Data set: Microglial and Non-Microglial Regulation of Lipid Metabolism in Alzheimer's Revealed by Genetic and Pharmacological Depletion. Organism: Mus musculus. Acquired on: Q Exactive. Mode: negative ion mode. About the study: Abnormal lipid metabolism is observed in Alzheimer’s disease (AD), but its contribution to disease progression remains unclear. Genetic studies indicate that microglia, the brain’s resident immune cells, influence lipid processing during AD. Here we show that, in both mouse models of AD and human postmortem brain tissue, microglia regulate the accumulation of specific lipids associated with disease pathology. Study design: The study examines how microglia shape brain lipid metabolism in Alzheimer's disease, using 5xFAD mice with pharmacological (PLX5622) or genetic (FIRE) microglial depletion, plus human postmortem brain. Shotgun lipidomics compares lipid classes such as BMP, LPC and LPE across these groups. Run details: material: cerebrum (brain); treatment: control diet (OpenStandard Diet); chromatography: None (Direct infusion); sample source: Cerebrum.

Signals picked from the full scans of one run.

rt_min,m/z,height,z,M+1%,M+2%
0.94,817.577,6.0e3,-,-,-
0.94,647.428,5.7e3,-,-,-
0.94,788.521,5.0e3,-,-,-
0.94,563.333,4.8e3,-,-,-
0.94,796.446,4.0e3,-,-,-
0.94,604.253,3.7e3,-,-,-
0.95,574.332,5.6e3,-,-,-
0.95,797.530,4.5e3,-,-,-
0.96,894.941,8.5e3,-,-,-
0.96,770.950,6.6e3,-,-,-
0.96,748.484,6.5e3,-,-,-
0.96,861.942,5.9e3,-,-,-
0.96,649.277,5.4e3,-,-,-
0.96,825.452,5.3e3,-,-,-
0.96,670.459,5.2e3,-,-,-
0.96,618.446,5.1e3,-,-,-
0.96,757.383,4.9e3,-,-,-
0.96,674.948,4.9e3,-,-,-
0.96,942.942,4.5e3,-,-,-
0.96,769.390,4.2e3,-,-,-
0.97,661.956,3.9e3,-,-,-
0.98,972.831,1.1e4,-,-,-
0.98,767.936,7.7e3,-,-,-
0.98,661.381,6.2e3,-,-,-
0.98,961.937,5.2e3,-,-,-
0.98,718.957,5.0e3,-,-,-
0.98,728.556,4.5e3,-,-,-
0.98,848.635,4.2e3,-,-,-
0.99,735.594,4.6e3,-,-,-
0.99,650.401,4.3e3,-,-,-
0.99,653.305,4.0e3,-,-,-
0.99,821.515,3.9e3,-,-,-
0.99,563.424,3.8e3,-,-,-
1.00,699.494,5.1e3,-,-,-
1.00,927.934,5.1e3,-,-,-
1.00,585.397,4.6e3,-,-,-
1.00,659.448,3.6e3,-,-,-
1.01,679.531,6.6e3,-,-,-
1.01,667.298,6.3e3,-,-,-
1.01,904.948,5.8e3,-,-,-
1.01,673.552,4.2e3,-,-,-
1.01,605.417,4.1e3,-,-,-
1.01,741.428,3.8e3,-,-,-
1.01,860.589,3.8e3,-,-,-
1.02,844.944,5.9e3,-,-,-
1.02,750.498,5.4e3,2,100,-
1.02,736.985,3.7e3,-,-,-
1.03,910.550,5.1e3,-,-,-
1.04,845.644,5.6e3,-,-,-
1.04,706.938,4.4e3,-,-,-
1.04,834.948,5.4e3,-,-,-
1.04,778.574,4.9e3,-,-,-
1.04,677.402,4.6e3,-,-,-
1.04,702.963,4.5e3,-,-,-
1.04,562.430,4.5e3,-,-,-
1.04,737.994,4.1e3,-,-,-
1.05,892.947,5.5e3,-,-,-
1.05,853.843,5.1e3,-,-,-
1.05,907.635,4.6e3,-,-,-
1.05,640.966,4.5e3,-,-,-
1.05,988.841,4.4e3,-,-,-
1.05,890.950,3.8e3,-,-,-
1.06,748.523,7.3e3,-,-,-
1.06,701.349,6.1e3,-,-,-
1.06,570.363,5.1e3,-,-,-
1.06,694.550,4.9e3,-,-,-
1.06,698.410,4.8e3,-,-,-
1.06,558.435,3.7e3,-,-,-
1.06,969.945,3.6e3,-,-,-
1.07,842.425,4.1e3,-,-,-
1.07,867.520,3.8e3,-,-,-
1.08,863.655,3.5e3,-,-,-
1.09,602.363,4.5e3,-,-,-
1.10,659.447,4.8e3,-,-,-
1.10,749.493,4.6e3,-,-,-
1.11,750.498,4.8e3,-,-,-
1.11,554.952,2.1e4,-,-,-
1.11,604.949,1.8e4,-,-,-
1.11,620.943,1.4e4,-,-,-
1.11,704.942,1.3e4,-,-,-
1.11,804.935,1.1e4,-,-,-
1.11,568.968,1.1e4,-,-,-
1.11,770.934,1.0e4,-,-,-
1.11,670.942,9.6e3,-,-,-
1.11,668.961,9.4e3,-,-,-
1.11,618.964,7.9e3,-,-,-
1.11,718.957,6.8e3,-,-,-
1.11,842.527,6.3e3,-,-,-
1.11,620.959,6.3e3,-,-,-
1.11,556.947,5.8e3,-,-,-
1.11,736.485,5.1e3,-,-,-
1.11,652.966,4.7e3,-,-,-
1.11,784.547,4.7e3,-,-,-
1.11,622.956,3.6e3,-,-,-
1.12,733.933,5.2e3,-,-,-
1.13,739.001,4.8e3,-,-,-
1.13,689.412,4.6e3,-,-,-
1.13,762.346,4.3e3,-,-,-
1.13,712.369,3.6e3,-,-,-
1.14,723.494,5.5e3,-,-,-
1.14,674.948,4.8e3,-,-,-
1.14,797.546,4.3e3,-,-,-
1.14,892.531,4.3e3,-,-,-
1.14,841.531,4.0e3,-,-,-
1.15,791.937,8.3e3,-,-,-
1.15,748.483,5.6e3,-,-,-
1.15,567.407,4.7e3,-,-,-
1.15,587.479,4.2e3,-,-,-
1.15,699.494,4.1e3,-,-,-
1.15,740.959,4.0e3,-,-,-
1.15,609.319,3.4e3,-,-,-
1.16,595.438,7.8e3,-,-,-
1.16,777.511,5.6e3,-,-,-
1.16,836.942,5.1e3,-,-,-
1.16,708.565,4.3e3,-,-,-
1.16,806.495,4.0e3,-,-,-
1.17,805.540,5.3e3,-,-,-
1.17,741.428,4.8e3,-,-,-
1.17,861.639,4.8e3,-,-,-
1.17,623.469,4.3e3,-,-,-
1.17,552.191,4.3e3,-,-,-
1.17,993.923,4.0e3,-,-,-
1.18,761.492,5.4e3,-,-,-
1.18,559.274,5.1e3,-,-,-
1.18,988.841,5.0e3,-,-,-
1.18,765.525,3.6e3,-,-,-
1.18,737.492,5.7e3,-,-,-
1.18,680.339,5.1e3,-,-,-
1.18,902.546,5.1e3,-,-,-
1.18,807.932,5.0e3,-,-,-
1.18,742.955,4.7e3,-,-,-
1.18,552.425,4.5e3,-,-,-
1.18,769.501,3.8e3,-,-,-
1.20,735.594,4.3e3,-,-,-
1.20,918.946,4.1e3,-,-,-
1.20,651.947,3.8e3,-,-,-
1.21,778.899,6.3e3,-,-,-
1.21,886.604,5.9e3,-,-,-
1.21,676.964,4.4e3,-,-,-
1.21,749.993,4.2e3,-,-,-
1.21,910.551,4.1e3,-,-,-
1.22,791.937,1.1e4,-,-,-
1.22,645.910,5.8e3,-,-,-
1.22,585.397,3.6e3,-,-,-
1.23,707.563,9.5e3,-,-,-
1.23,606.887,4.6e3,-,-,-
1.23,705.453,4.5e3,-,-,-
1.23,603.474,4.4e3,-,-,-
1.23,833.551,4.0e3,-,-,-
1.23,749.531,3.8e3,-,-,-
1.24,733.933,5.9e3,-,-,-
1.24,608.316,5.5e3,-,-,-
1.24,786.928,5.2e3,-,-,-
1.24,737.994,4.7e3,-,-,-
1.24,661.544,4.6e3,-,-,-
1.24,668.444,4.4e3,-,-,-
1.24,581.359,4.1e3,-,-,-
1.24,805.519,3.9e3,-,-,-
1.24,720.954,3.8e3,-,-,-
1.25,868.948,9.2e3,-,-,-
1.25,817.932,7.6e3,-,-,-
1.25,638.950,6.5e3,-,-,-
1.25,674.945,6.2e3,-,-,-
1.25,933.920,5.4e3,-,-,-
1.25,703.489,5.3e3,-,-,-
1.25,573.290,4.3e3,-,-,-
1.25,569.404,4.3e3,-,-,-
1.25,668.303,3.8e3,-,-,-
1.25,853.843,3.7e3,-,-,-
1.25,755.943,3.6e3,-,-,-
1.25,677.448,4.3e3,-,-,-
1.26,586.958,4.2e3,-,-,-
1.26,896.979,3.8e3,-,-,-
1.27,601.950,8.2e3,-,-,-
1.27,984.937,4.4e3,-,-,-
1.27,818.951,3.9e3,-,-,-
1.27,640.966,3.5e3,-,-,-
1.28,971.942,3.4e3,-,-,-
1.29,906.924,5.7e3,-,-,-
1.29,993.422,4.5e3,-,-,-
1.29,823.579,3.7e3,-,-,-
1.30,788.941,8.4e3,-,-,-
1.30,721.578,7.0e3,-,-,-
1.30,996.972,6.2e3,-,-,-
1.30,838.938,3.8e3,-,-,-
1.30,911.889,3.6e3,-,-,-
1.30,757.383,3.5e3,-,-,-
1.31,743.940,5.6e3,-,-,-
1.31,692.376,3.7e3,-,-,-
1.31,747.476,3.3e3,-,-,-
1.32,577.453,1.3e4,-,-,-
1.32,692.445,6.1e3,-,-,-
1.32,608.941,4.9e3,-,-,-
1.32,568.450,4.5e3,-,-,-
1.32,620.959,4.5e3,-,-,-
1.32,703.473,4.3e3,-,-,-
1.32,668.444,3.9e3,-,-,-
1.32,988.928,3.9e3,-,-,-
1.32,739.001,3.6e3,-,-,-
1.32,814.557,3.2e3,-,-,-
1.32,748.523,7.1e3,-,-,-
1.32,880.942,6.1e3,-,-,-
1.32,842.427,4.8e3,-,-,-
1.32,699.494,4.0e3,-,-,-
1.32,672.342,3.9e3,-,-,-
1.33,805.540,4.1e3,-,-,-
1.34,883.923,5.5e3,-,-,-
1.34,666.342,4.0e3,-,-,-
1.34,651.442,3.5e3,-,-,-
1.34,608.976,3.5e3,-,-,-
1.35,992.416,9.2e3,-,-,-
1.35,933.920,6.7e3,-,-,-
1.35,659.449,5.8e3,-,-,-
1.35,793.937,5.2e3,-,-,-
1.35,777.511,4.9e3,-,-,-
1.35,718.441,4.9e3,-,-,-
1.35,821.515,3.8e3,-,-,-
1.35,647.428,3.8e3,-,-,-
1.35,570.362,3.7e3,-,-,-
1.35,808.511,3.3e3,-,-,-
1.36,807.931,6.3e3,-,-,-
1.36,731.521,4.2e3,-,-,-
1.36,955.927,3.9e3,-,-,-
1.38,735.594,4.0e3,-,-,-
1.38,702.963,3.8e3,-,-,-
1.38,670.459,3.6e3,-,-,-
1.39,660.446,1.9e4,-,-,-
1.39,991.913,1.9e4,-,-,-
1.39,826.431,1.7e4,-,-,-
1.39,859.930,1.6e4,-,-,-
1.39,842.527,5.3e3,-,-,-
1.39,719.200,4.3e3,-,-,-
1.39,686.951,4.0e3,-,-,-
1.39,941.917,1.9e4,-,-,-
1.39,776.434,1.8e4,-,-,-
1.39,876.428,1.7e4,-,-,-
1.39,793.435,1.7e4,-,-,-
1.39,791.936,1.3e4,-,-,-
1.39,809.429,1.1e4,1,70,-
1.39,800.930,1.0e4,-,-,-
1.39,900.923,7.8e3,-,-,-
1.39,778.899,6.1e3,-,-,-
1.39,845.644,4.9e3,-,-,-
1.39,572.959,4.8e3,-,-,-
1.39,604.965,4.7e3,-,-,-
1.39,626.967,4.3e3,-,-,-
1.39,757.383,4.1e3,-,-,-
1.39,737.492,4.1e3,-,-,-
1.39,755.942,3.3e3,-,-,-
1.40,708.935,1.9e4,-,-,-
1.40,628.909,8.7e3,-,-,-
1.40,850.926,8.6e3,-,-,-
1.40,600.944,8.0e3,-,-,-
1.40,888.934,7.1e3,-,-,-
1.40,833.927,7.0e3,-,-,-
1.40,993.923,5.4e3,-,-,-
1.40,904.926,5.3e3,-,-,-
1.40,821.934,4.9e3,-,-,-
1.40,559.456,4.6e3,-,-,-
1.40,902.951,4.4e3,-,-,-
1.40,717.505,4.4e3,-,-,-
1.40,565.365,4.0e3,-,-,-
1.40,784.547,3.7e3,-,-,-
1.40,918.947,3.2e3,-,-,-
1.41,667.942,1.6e4,-,-,-
1.41,650.941,1.0e4,1,55,-
1.41,860.432,6.7e3,-,-,-
1.41,921.926,5.7e3,-,-,-
1.41,649.370,4.7e3,-,-,-
1.41,683.936,4.4e3,-,-,-
1.42,927.933,4.0e3,-,-,-
1.42,855.935,3.8e3,-,-,-
1.43,759.433,1.1e4,-,-,-
1.43,767.935,1.0e4,-,-,-
1.43,861.892,7.0e3,-,-,-
1.43,677.447,6.0e3,-,-,-
1.43,727.444,5.2e3,-,-,-
1.43,618.446,5.1e3,-,-,-
1.43,635.447,5.0e3,-,-,-
1.43,622.956,4.8e3,-,-,-
1.43,568.450,4.1e3,-,-,-
1.43,738.944,4.1e3,-,-,-
1.43,581.291,3.4e3,-,-,-
1.44,551.954,8.2e3,-,-,-
1.44,730.646,3.9e3,-,-,-
1.44,691.418,3.9e3,-,-,-
1.44,787.852,3.8e3,-,-,-
1.45,608.951,1.9e4,-,-,-
1.45,959.922,7.6e3,-,-,-
1.45,924.929,7.5e3,-,-,-
1.45,922.917,6.6e3,-,-,-
1.45,867.929,5.9e3,-,-,-
1.45,668.444,5.5e3,-,-,-
1.45,581.965,5.3e3,-,-,-
1.45,917.925,5.1e3,-,-,-
1.45,817.577,4.2e3,-,-,-
1.45,689.412,4.2e3,-,-,-
1.45,792.430,4.1e3,-,-,-
1.45,879.498,4.0e3,-,-,-
1.45,875.430,3.9e3,-,-,-
1.45,740.382,3.8e3,-,-,-
1.45,719.467,3.8e3,-,-,-
1.45,703.490,3.1e3,-,-,-
1.45,684.942,1.1e4,-,-,-
1.45,874.928,8.1e3,-,-,-
1.45,702.468,7.7e3,-,-,-
1.45,857.929,7.3e3,-,-,-
1.45,567.434,5.9e3,-,-,-
1.45,765.307,4.6e3,-,-,-
1.45,608.317,4.1e3,-,-,-
1.45,581.432,3.9e3,-,-,-
1.45,823.579,3.7e3,-,-,-
1.45,701.439,3.7e3,-,-,-
1.46,809.934,2.3e4,-,-,-
1.46,610.449,2.2e4,-,-,-
1.46,558.953,1.9e4,-,-,-
1.46,741.941,1.4e4,-,-,-
1.46,957.922,9.1e3,-,-,-
1.46,811.895,5.9e3,-,-,-
1.46,641.424,4.6e3,-,-,-
1.46,569.404,4.4e3,-,-,-
1.46,723.455,4.2e3,-,-,-
1.46,646.953,3.7e3,-,-,-
1.46,659.440,3.5e3,-,-,-
1.47,634.946,1.6e4,-,-,-
1.47,626.443,1.4e4,1,62,-
1.47,841.926,1.4e4,-,-,-
1.47,658.938,1.2e4,-,-,-
1.47,843.432,1.2e4,-,-,-
1.47,575.955,9.4e3,-,-,-
1.47,907.925,7.1e3,-,-,-
1.47,892.422,7.1e3,-,-,-
1.47,674.943,7.0e3,-,-,-
1.47,748.522,5.8e3,-,-,-
1.47,573.463,3.4e3,-,-,-
1.47,971.941,3.4e3,-,-,-
1.48,565.437,1.7e4,-,-,-
1.48,688.947,1.0e4,-,-,-
1.48,909.926,1.0e4,-,-,-
1.48,768.954,7.5e3,-,-,-
1.48,834.948,5.9e3,-,-,-
1.48,940.925,5.4e3,-,-,-
1.48,842.427,5.2e3,-,-,-
1.48,893.930,4.2e3,-,-,-
1.48,655.949,3.8e3,-,-,-
1.48,635.355,3.6e3,-,-,-
1.48,788.521,3.6e3,-,-,-
1.49,591.949,1.6e4,-,-,-
1.49,976.421,1.3e4,-,-,-
1.49,893.426,9.9e3,-,-,-
1.49,974.915,9.9e3,-,-,-
1.49,886.920,8.2e3,-,-,-
1.49,870.924,6.4e3,-,-,-
1.49,674.948,6.3e3,-,-,-
1.49,733.933,6.1e3,-,-,-
1.49,642.447,5.9e3,-,-,-
1.49,993.422,5.8e3,-,-,-
1.49,695.907,4.6e3,-,-,-
1.49,705.454,4.5e3,-,-,-
1.49,556.947,4.2e3,-,-,-
1.49,755.942,3.4e3,-,-,-
1.50,726.438,2.1e4,-,-,-
1.50,691.944,1.8e4,-,-,-
1.50,891.922,1.7e4,-,-,-
1.50,791.937,1.2e4,-,-,-
1.50,658.949,1.2e4,-,-,-
1.50,942.419,8.1e3,-,-,-
1.50,761.898,7.8e3,-,-,-
1.50,678.906,7.8e3,-,-,-
1.50,983.916,7.3e3,-,-,-
1.50,595.913,7.0e3,-,-,-
1.50,784.934,6.6e3,-,-,-
1.50,743.940,5.3e3,-,-,-
1.50,711.902,4.8e3,-,-,-
1.50,567.407,4.7e3,-,-,-
1.50,944.884,4.5e3,-,-,-
1.50,916.919,4.4e3,-,-,-
1.50,606.887,4.3e3,-,-,-
1.50,843.933,4.3e3,-,-,-
1.50,961.885,4.2e3,-,-,-
1.50,702.963,4.0e3,-,-,-
1.50,833.550,3.9e3,-,-,-
1.50,797.545,3.8e3,-,-,-
1.50,666.342,3.4e3,-,-,-
1.51,748.523,6.3e3,-,-,-
1.51,693.944,5.4e3,-,-,-
1.51,578.912,4.9e3,-,-,-
1.51,616.379,4.0e3,-,-,-
1.52,990.922,1.5e4,-,-,-
1.52,909.423,1.3e4,-,-,-
1.52,774.935,9.7e3,-,-,-
1.52,630.958,7.6e3,-,-,-
1.52,734.939,6.7e3,-,-,-
1.52,911.888,5.1e3,-,-,-
1.52,730.951,4.9e3,-,-,-
1.52,808.510,4.3e3,-,-,-
1.52,910.550,4.2e3,-,-,-
1.52,692.411,4.2e3,-,-,-
1.52,553.184,4.1e3,-,-,-
1.52,821.538,4.1e3,-,-,-
